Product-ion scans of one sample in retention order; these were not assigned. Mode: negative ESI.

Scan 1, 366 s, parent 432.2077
MAIN PEAKS (10-100%) at m/z 74.023, 96.009, 114.021, 128.032, 158.093, 171.066, 171.073, 186.031, 202.080, 344.156.

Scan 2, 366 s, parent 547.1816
MAIN PEAKS (10-100%) at m/z 89.023, 113.022, 119.035, 131.033, 160.055, 161.034, 161.050, 164.038, 179.054, 220.086.

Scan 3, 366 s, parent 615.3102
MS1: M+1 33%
MAIN PEAKS (10-100%) at m/z 571.281, 615.312.
OTHER PEAKS (0-10%) at m/z 164.042, 329.025, 347.917, 371.199, 392.159, 482.242, 571.247, 572.272.

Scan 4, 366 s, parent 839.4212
MAIN PEAKS (10-100%) at m/z 571.281, 615.319, 795.355, 795.379, 839.429.
OTHER PEAKS (0-10%) at m/z 537.141, 707.316, 751.375, 795.946, 796.394.

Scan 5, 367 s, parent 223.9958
MAIN PEAKS (10-100%) at m/z 59.015, 60.017, 61.985, 74.023, 79.960, 80.965, 96.970, 118.042, 143.081.

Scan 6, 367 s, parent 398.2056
MAIN PEAKS (10-100%) at m/z 59.016, 61.985, 74.031, 88.041, 118.053, 128.032, 140.030, 159.075, 175.068, 184.110.

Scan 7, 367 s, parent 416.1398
MAIN PEAKS (10-100%) at m/z 72.993, 74.023, 104.033, 128.040, 200.056, 216.110, 284.995, 294.905.

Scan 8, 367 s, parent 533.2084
MAIN PEAKS (10-100%) at m/z 89.022, 100.041, 101.020, 119.032, 171.077, 197.086, 197.105, 392.145, 392.170, 414.149.

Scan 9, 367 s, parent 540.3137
MAIN PEAKS (10-100%) at m/z 113.039, 145.095, 191.062, 197.091, 216.135, 227.110, 392.164, 426.263, 523.280, 540.311.

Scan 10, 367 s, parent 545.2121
MAIN PEAKS (10-100%) at m/z 100.040, 104.032, 118.044, 195.049, 418.176, 418.193, 440.175, 501.236, 501.258, 540.314.

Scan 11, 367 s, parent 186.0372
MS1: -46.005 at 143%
MAIN PEAKS (10-100%) at m/z 74.028, 104.039.
OTHER PEAKS (0-10%) at m/z 59.017.

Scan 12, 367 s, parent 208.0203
MAIN PEAKS (10-100%) at m/z 61.992, 78.961, 137.050.

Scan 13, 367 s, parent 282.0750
MAIN PEAKS (10-100%) at m/z 74.022, 100.023, 104.032, 118.047, 118.055, 155.046, 181.047.
OTHER PEAKS (0-10%) at m/z 61.012, 78.958, 109.034.

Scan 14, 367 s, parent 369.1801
MAIN PEAKS (10-100%) at m/z 59.015, 85.027, 113.027, 113.073, 114.049, 153.065, 195.053, 204.971, 281.156, 325.139.

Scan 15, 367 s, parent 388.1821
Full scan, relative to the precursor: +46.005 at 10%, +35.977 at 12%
MAIN PEAKS (10-100%) at m/z 104.038.
OTHER PEAKS (0-10%) at m/z 74.023, 141.013, 172.113, 218.000.

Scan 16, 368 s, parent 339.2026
MAIN PEAKS (10-100%) at m/z 59.015, 74.023, 104.033, 114.060, 118.048, 174.988, 224.136, 295.166.

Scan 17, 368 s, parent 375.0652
MAIN PEAKS (10-100%) at m/z 59.015, 74.027, 118.050, 124.054, 128.039, 145.097, 200.058, 224.144, 315.041, 339.314.

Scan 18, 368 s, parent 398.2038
MAIN PEAKS (10-100%) at m/z 59.011, 88.040, 113.072, 128.034, 159.072, 184.106, 186.132, 231.980, 241.953, 398.206.

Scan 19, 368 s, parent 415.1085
MAIN PEAKS (10-100%) at m/z 72.994.
OTHER PEAKS (0-10%) at m/z 131.042, 155.034, 171.003, 172.076, 195.047, 215.113, 253.077, 270.928, 385.192.

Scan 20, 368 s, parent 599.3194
MAIN PEAKS (10-100%) at m/z 59.015, 137.035, 154.058, 155.043, 193.090, 245.074, 258.172, 352.941, 379.165, 599.328.

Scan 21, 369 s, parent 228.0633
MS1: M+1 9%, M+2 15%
MAIN PEAKS (10-100%) at m/z 78.960, 148.022.
OTHER PEAKS (0-10%) at m/z 69.007, 75.945, 76.950, 152.995, 154.021.

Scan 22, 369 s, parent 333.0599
MAIN PEAKS (10-100%) at m/z 78.959, 152.995, 171.011.
OTHER PEAKS (0-10%) at m/z 96.972, 97.035, 145.059, 148.021, 152.980, 154.023, 188.932.

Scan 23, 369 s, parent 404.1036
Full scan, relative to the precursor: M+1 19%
MAIN PEAKS (10-100%) at m/z 61.989.
OTHER PEAKS (0-10%) at m/z 59.016, 119.032, 183.076.

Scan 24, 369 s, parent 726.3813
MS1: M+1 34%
MAIN PEAKS (10-100%) at m/z 726.386.
OTHER PEAKS (0-10%) at m/z 229.130, 342.136, 376.147, 468.247, 495.145, 517.175, 555.221, 566.964, 573.305.

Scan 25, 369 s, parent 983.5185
MAIN PEAKS (10-100%) at m/z 245.076, 562.133, 726.386, 726.412, 727.367, 727.397, 940.081.

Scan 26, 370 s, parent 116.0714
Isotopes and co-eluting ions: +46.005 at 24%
MAIN PEAKS (10-100%) at m/z 74.021, 99.926.

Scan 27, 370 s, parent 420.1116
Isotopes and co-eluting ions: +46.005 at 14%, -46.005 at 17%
MAIN PEAKS (10-100%) at m/z 78.914, 83.011, 89.021, 119.035, 142.049, 161.043, 179.049, 179.064, 221.067, 384.150.

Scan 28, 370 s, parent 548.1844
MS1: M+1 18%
MAIN PEAKS (10-100%) at m/z 104.033, 113.022, 131.034, 149.043, 161.049, 179.056, 281.085.
OTHER PEAKS (0-10%) at m/z 71.015, 85.028, 89.023.

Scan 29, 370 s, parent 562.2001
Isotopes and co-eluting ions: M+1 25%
MAIN PEAKS (10-100%) at m/z 89.023, 113.027, 118.053, 131.033, 149.050, 161.043.
OTHER PEAKS (0-10%) at m/z 85.032, 104.033, 143.034, 281.090.

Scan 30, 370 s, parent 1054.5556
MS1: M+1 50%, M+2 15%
MAIN PEAKS (10-100%) at m/z 1054.552.
OTHER PEAKS (0-10%) at m/z 131.033, 1051.265.

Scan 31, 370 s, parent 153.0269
MAIN PEAKS (10-100%) at m/z 72.004, 78.958.

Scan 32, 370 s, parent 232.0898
MAIN PEAKS (10-100%) at m/z 73.040, 74.019, 74.024, 75.026, 78.955, 104.036, 105.023, 105.033, 140.082, 145.063.

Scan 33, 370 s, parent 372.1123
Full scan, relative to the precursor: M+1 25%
MAIN PEAKS (10-100%) at m/z 71.009, 74.023, 85.026, 97.024, 104.031, 113.031, 125.050, 151.093, 195.049, 240.075.

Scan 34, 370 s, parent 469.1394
MAIN PEAKS (10-100%) at m/z 113.024, 118.055, 131.033, 185.022, 255.155, 315.201, 316.907.

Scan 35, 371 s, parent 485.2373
MAIN PEAKS (10-100%) at m/z 131.044, 228.061, 234.042, 255.131, 321.050, 323.030, 357.180, 441.199, 469.233.

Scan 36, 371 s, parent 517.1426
MAIN PEAKS (10-100%) at m/z 61.991, 72.994, 89.022, 100.041, 113.025, 131.037, 161.043, 164.037, 164.044, 175.064.

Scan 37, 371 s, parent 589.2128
MAIN PEAKS (10-100%) at m/z 113.030, 131.036, 145.059, 145.070, 161.045, 362.945, 424.930, 517.255.

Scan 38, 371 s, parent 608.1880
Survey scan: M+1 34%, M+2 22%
MAIN PEAKS (10-100%) at m/z 71.011, 85.031, 113.024, 131.031, 145.064, 149.048, 161.045, 164.035, 165.041, 281.085.

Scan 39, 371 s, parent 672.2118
MAIN PEAKS (10-100%) at m/z 152.996, 161.036, 228.070.

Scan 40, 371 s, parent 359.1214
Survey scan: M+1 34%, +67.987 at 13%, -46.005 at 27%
MAIN PEAKS (10-100%) at m/z 59.014, 78.956, 152.994, 168.044, 242.080.
OTHER PEAKS (0-10%) at m/z 171.005, 272.091, 272.109.

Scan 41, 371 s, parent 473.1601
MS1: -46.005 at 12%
MAIN PEAKS (10-100%) at m/z 89.022, 104.035, 113.033, 114.018, 131.041, 152.997, 197.019, 217.003, 276.933, 429.216.

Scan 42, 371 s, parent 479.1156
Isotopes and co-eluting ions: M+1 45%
MAIN PEAKS (10-100%) at m/z 113.019, 131.041, 141.011, 152.990, 161.038, 179.043, 216.997.

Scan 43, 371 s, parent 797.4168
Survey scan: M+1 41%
MAIN PEAKS (10-100%) at m/z 797.418.
OTHER PEAKS (0-10%) at m/z 767.395, 779.403, 794.852, 794.904.

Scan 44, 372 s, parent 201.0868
MAIN PEAKS (10-100%) at m/z 42.039, 59.017, 74.025, 86.071, 125.070, 139.089, 171.083.

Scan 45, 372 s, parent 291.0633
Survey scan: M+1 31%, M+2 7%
MAIN PEAKS (10-100%) at m/z 62.990, 74.024, 78.958, 104.038, 164.040, 168.042.
OTHER PEAKS (0-10%) at m/z 100.037, 128.039, 149.016, 152.997.

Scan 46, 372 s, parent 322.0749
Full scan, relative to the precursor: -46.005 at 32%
MAIN PEAKS (10-100%) at m/z 59.014, 78.958, 152.999, 168.042, 195.047, 242.076.
OTHER PEAKS (0-10%) at m/z 75.009, 154.059, 171.004, 177.041.

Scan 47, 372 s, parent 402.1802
MAIN PEAKS (10-100%) at m/z 74.023, 118.052, 145.063.
OTHER PEAKS (0-10%) at m/z 78.958, 109.041, 127.049, 127.055, 145.017, 145.100, 242.078.

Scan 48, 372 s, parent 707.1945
MAIN PEAKS (10-100%) at m/z 118.050, 145.063, 185.024, 242.078, 364.998, 379.020, 450.095.
OTHER PEAKS (0-10%) at m/z 171.000, 171.011, 365.020.

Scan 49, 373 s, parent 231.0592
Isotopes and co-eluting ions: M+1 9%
MAIN PEAKS (10-100%) at m/z 74.023, 104.038.

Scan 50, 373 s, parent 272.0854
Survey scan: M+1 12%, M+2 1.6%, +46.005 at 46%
MAIN PEAKS (10-100%) at m/z 74.027, 95.024, 104.036, 113.036, 114.016, 118.047, 127.050, 131.042, 145.064, 153.029.

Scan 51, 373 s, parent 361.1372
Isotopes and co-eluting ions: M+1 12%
MAIN PEAKS (10-100%) at m/z 74.024, 104.035.
OTHER PEAKS (0-10%) at m/z 242.076.

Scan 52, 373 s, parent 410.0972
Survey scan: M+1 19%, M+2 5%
MAIN PEAKS (10-100%) at m/z 152.996.
OTHER PEAKS (0-10%) at m/z 78.956, 131.047, 242.080.

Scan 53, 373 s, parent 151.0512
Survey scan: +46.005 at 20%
MAIN PEAKS (10-100%) at m/z 41.997, 78.955.

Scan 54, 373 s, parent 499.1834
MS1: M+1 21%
MAIN PEAKS (10-100%) at m/z 171.011, 242.080.
OTHER PEAKS (0-10%) at m/z 78.960, 152.994, 168.043.

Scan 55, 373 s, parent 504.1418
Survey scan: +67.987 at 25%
MAIN PEAKS (10-100%) at m/z 125.078, 151.052, 169.060, 183.042, 195.039, 213.057, 242.080, 247.038.
OTHER PEAKS (0-10%) at m/z 157.058, 201.049.

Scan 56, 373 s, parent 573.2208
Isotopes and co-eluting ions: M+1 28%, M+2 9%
MAIN PEAKS (10-100%) at m/z 242.080, 316.119.
OTHER PEAKS (0-10%) at m/z 59.013, 243.083, 571.127.

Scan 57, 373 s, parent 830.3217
MAIN PEAKS (10-100%) at m/z 171.005, 242.076, 316.117, 428.102.
OTHER PEAKS (0-10%) at m/z 185.020, 442.120, 573.120.

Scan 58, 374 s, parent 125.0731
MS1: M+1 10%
MAIN PEAKS (10-100%) at m/z 78.960.

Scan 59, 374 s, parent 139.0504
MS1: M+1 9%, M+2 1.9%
MAIN PEAKS (10-100%) at m/z 54.035, 59.014, 78.956, 139.047.

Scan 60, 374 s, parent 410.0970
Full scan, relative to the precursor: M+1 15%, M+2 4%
MAIN PEAKS (10-100%) at m/z 152.994.
OTHER PEAKS (0-10%) at m/z 78.959, 96.971, 104.032, 131.044, 242.080.

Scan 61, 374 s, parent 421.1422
MAIN PEAKS (10-100%) at m/z 62.994, 100.041, 152.995, 164.037.
OTHER PEAKS (0-10%) at m/z 78.956, 131.047, 148.024, 148.034, 195.053, 242.082.

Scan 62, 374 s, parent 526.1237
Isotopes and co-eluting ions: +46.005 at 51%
MAIN PEAKS (10-100%) at m/z 164.040, 225.031, 242.080, 269.019.
OTHER PEAKS (0-10%) at m/z 78.960, 128.037, 179.041, 183.045, 235.029, 235.040.

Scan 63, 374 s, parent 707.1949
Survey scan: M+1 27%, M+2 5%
MAIN PEAKS (10-100%) at m/z 134.048, 171.009, 185.030, 242.076, 346.059, 365.003, 379.012, 391.007, 450.080, 571.130.

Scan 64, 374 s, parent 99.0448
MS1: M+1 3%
MAIN PEAKS (10-100%) at m/z 59.018.

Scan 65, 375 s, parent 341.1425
MAIN PEAKS (10-100%) at m/z 59.012, 74.023, 78.960, 97.034, 101.026, 113.033, 131.044, 145.098, 154.057, 187.107.

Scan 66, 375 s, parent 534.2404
MAIN PEAKS (10-100%) at m/z 116.075, 196.069, 196.081, 213.084, 297.112, 313.138, 313.153, 384.188, 414.189, 534.233.

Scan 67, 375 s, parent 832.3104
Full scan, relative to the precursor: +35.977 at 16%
MAIN PEAKS (10-100%) at m/z 171.007, 171.018, 185.020, 185.032, 318.093, 414.206, 428.090, 442.120, 534.233, 685.218.

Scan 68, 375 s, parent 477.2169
MAIN PEAKS (10-100%) at m/z 89.025, 100.034, 119.037, 135.047, 172.104, 184.108, 212.142, 256.124, 269.014, 384.178.

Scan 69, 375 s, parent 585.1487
MAIN PEAKS (10-100%) at m/z 134.041, 242.076, 302.927, 316.919, 328.979, 391.021, 408.950, 492.878, 585.144.

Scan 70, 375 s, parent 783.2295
MAIN PEAKS (10-100%) at m/z 269.019, 466.066, 526.113, 585.154.
OTHER PEAKS (0-10%) at m/z 268.188, 346.049, 428.099, 527.138, 585.328, 586.243.

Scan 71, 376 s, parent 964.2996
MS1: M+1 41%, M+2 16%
MAIN PEAKS (10-100%) at m/z 269.010, 269.035, 379.004, 450.089, 450.101, 526.103, 526.139, 527.103, 707.182, 964.288.

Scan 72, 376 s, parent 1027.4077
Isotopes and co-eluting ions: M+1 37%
MAIN PEAKS (10-100%) at m/z 185.013, 428.119, 442.129, 526.132, 685.171, 942.254, 942.319, 956.342.

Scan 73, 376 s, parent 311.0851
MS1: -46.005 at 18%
MAIN PEAKS (10-100%) at m/z 128.036, 150.019, 193.055.
OTHER PEAKS (0-10%) at m/z 74.029, 78.956, 84.045, 148.062, 175.049, 261.047, 311.086.

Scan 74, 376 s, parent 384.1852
MAIN PEAKS (10-100%) at m/z 74.023, 113.076, 134.046, 135.050, 167.085, 172.104, 184.110, 255.151, 340.198, 384.189.

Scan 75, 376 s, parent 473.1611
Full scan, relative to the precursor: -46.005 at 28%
MAIN PEAKS (10-100%) at m/z 89.019, 101.024, 104.033, 113.031, 119.034, 131.049, 276.924, 316.922, 429.204.
OTHER PEAKS (0-10%) at m/z 143.034.

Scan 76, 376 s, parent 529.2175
MAIN PEAKS (10-100%) at m/z 59.011, 100.038, 113.015, 113.031, 131.044, 187.107, 264.130, 264.144, 408.975, 529.211.

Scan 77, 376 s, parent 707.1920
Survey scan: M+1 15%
MAIN PEAKS (10-100%) at m/z 185.022, 242.078, 364.987, 379.009, 391.008, 450.092, 577.258, 577.305, 607.287, 607.322.

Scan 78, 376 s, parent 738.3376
MAIN PEAKS (10-100%) at m/z 517.245, 738.337.
OTHER PEAKS (0-10%) at m/z 141.014, 156.070, 170.042, 296.168, 379.009, 386.970, 450.083, 563.026.

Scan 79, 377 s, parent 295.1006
MAIN PEAKS (10-100%) at m/z 118.046, 131.047, 154.068, 154.073, 168.084, 188.936.

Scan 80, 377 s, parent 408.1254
MAIN PEAKS (10-100%) at m/z 85.014, 142.051, 168.053, 180.079, 187.108, 242.076, 247.044, 276.092, 277.067, 307.081.

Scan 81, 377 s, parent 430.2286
MAIN PEAKS (10-100%) at m/z 41.999, 59.008, 115.051, 145.059, 145.098, 174.079, 174.090, 244.162, 400.211, 430.230.

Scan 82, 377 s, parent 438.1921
MAIN PEAKS (10-100%) at m/z 128.031, 145.093, 154.054, 154.066, 173.096, 180.062, 181.068, 182.009, 195.038, 242.074.

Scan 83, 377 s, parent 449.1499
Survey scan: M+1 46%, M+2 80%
MAIN PEAKS (10-100%) at m/z 87.012, 145.029, 242.065, 242.081, 247.055, 348.104.

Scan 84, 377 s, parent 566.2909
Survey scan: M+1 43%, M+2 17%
MAIN PEAKS (10-100%) at m/z 145.058, 274.984, 309.111, 566.285.
OTHER PEAKS (0-10%) at m/z 87.005, 128.033, 246.987, 256.977, 291.081, 309.084.

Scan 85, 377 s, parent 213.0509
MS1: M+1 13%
MAIN PEAKS (10-100%) at m/z 40.018, 42.001, 56.054, 61.986, 72.012, 74.029, 78.956, 95.019, 113.036, 114.015.

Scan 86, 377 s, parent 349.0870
MAIN PEAKS (10-100%) at m/z 78.959, 100.002, 128.036, 129.012, 131.079, 152.997, 171.002, 185.016, 187.046, 195.047.

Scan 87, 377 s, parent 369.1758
MAIN PEAKS (10-100%) at m/z 113.075, 114.059, 134.045, 151.050, 153.063, 181.100, 184.106, 242.083, 281.161, 325.152.

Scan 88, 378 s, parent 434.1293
MAIN PEAKS (10-100%) at m/z 168.044, 242.078, 344.154.
OTHER PEAKS (0-10%) at m/z 78.959, 100.037, 116.068, 117.069, 118.053, 152.992, 197.092.

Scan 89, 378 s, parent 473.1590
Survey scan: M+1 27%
MAIN PEAKS (10-100%) at m/z 113.033, 131.044, 242.081.
OTHER PEAKS (0-10%) at m/z 59.016, 87.055, 119.032, 161.049, 169.058, 179.058, 429.216.

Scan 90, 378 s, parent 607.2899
MAIN PEAKS (10-100%) at m/z 131.041, 148.040, 161.042, 186.058, 241.159, 241.172, 351.015, 577.276, 577.306, 607.291.

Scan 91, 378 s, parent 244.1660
MAIN PEAKS (10-100%) at m/z 63.991, 68.054, 78.955, 78.960, 115.089, 117.878, 118.049, 145.098, 170.044, 200.169.

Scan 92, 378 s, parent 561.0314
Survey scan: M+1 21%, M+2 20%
MAIN PEAKS (10-100%) at m/z 367.106.
OTHER PEAKS (0-10%) at m/z 125.031, 187.044, 205.049, 269.019, 291.009, 349.093, 368.114, 471.061, 561.027.

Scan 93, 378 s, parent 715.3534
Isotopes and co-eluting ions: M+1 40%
MAIN PEAKS (10-100%) at m/z 715.344.
OTHER PEAKS (0-10%) at m/z 119.038, 134.038, 153.107, 367.103, 367.122, 406.246, 494.242, 671.295, 671.321.

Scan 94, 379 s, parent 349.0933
MAIN PEAKS (10-100%) at m/z 78.961, 99.048, 152.996, 169.074, 171.005, 187.038, 195.051, 195.065, 205.049, 349.093.

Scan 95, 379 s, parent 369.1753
MAIN PEAKS (10-100%) at m/z 187.044, 205.047, 367.106.
OTHER PEAKS (0-10%) at m/z 113.070, 114.057, 153.070, 161.043, 171.084, 281.163, 325.154.

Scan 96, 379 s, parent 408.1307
MAIN PEAKS (10-100%) at m/z 187.042, 205.051, 247.060, 277.080, 307.079.
OTHER PEAKS (0-10%) at m/z 61.988, 100.044, 125.022, 166.053, 229.098.

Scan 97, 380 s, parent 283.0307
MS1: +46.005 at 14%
MAIN PEAKS (10-100%) at m/z 42.999, 94.978, 99.006, 151.100, 183.023, 184.986, 202.998, 221.012, 265.010, 283.027.

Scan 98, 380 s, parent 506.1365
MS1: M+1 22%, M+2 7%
MAIN PEAKS (10-100%) at m/z 61.988, 164.035.
OTHER PEAKS (0-10%) at m/z 45.996, 89.027, 113.025, 131.033, 149.047, 161.045, 179.054, 221.069.

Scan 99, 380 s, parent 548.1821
MAIN PEAKS (10-100%) at m/z 71.011, 89.022, 104.035, 113.021, 131.033, 149.036, 149.041, 161.043, 367.101, 368.105.

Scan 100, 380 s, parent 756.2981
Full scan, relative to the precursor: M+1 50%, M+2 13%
MAIN PEAKS (10-100%) at m/z 535.202, 756.291.
OTHER PEAKS (0-10%) at m/z 104.035, 113.021, 148.046, 161.041, 174.025, 314.114, 536.194, 548.096.

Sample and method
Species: Homo sapiens
Instrument: ABI Sciex 6600 TripleTOF
Strain: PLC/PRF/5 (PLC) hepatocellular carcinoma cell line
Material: Cultured cells
Genotype: circLARP2 knockout
Sample: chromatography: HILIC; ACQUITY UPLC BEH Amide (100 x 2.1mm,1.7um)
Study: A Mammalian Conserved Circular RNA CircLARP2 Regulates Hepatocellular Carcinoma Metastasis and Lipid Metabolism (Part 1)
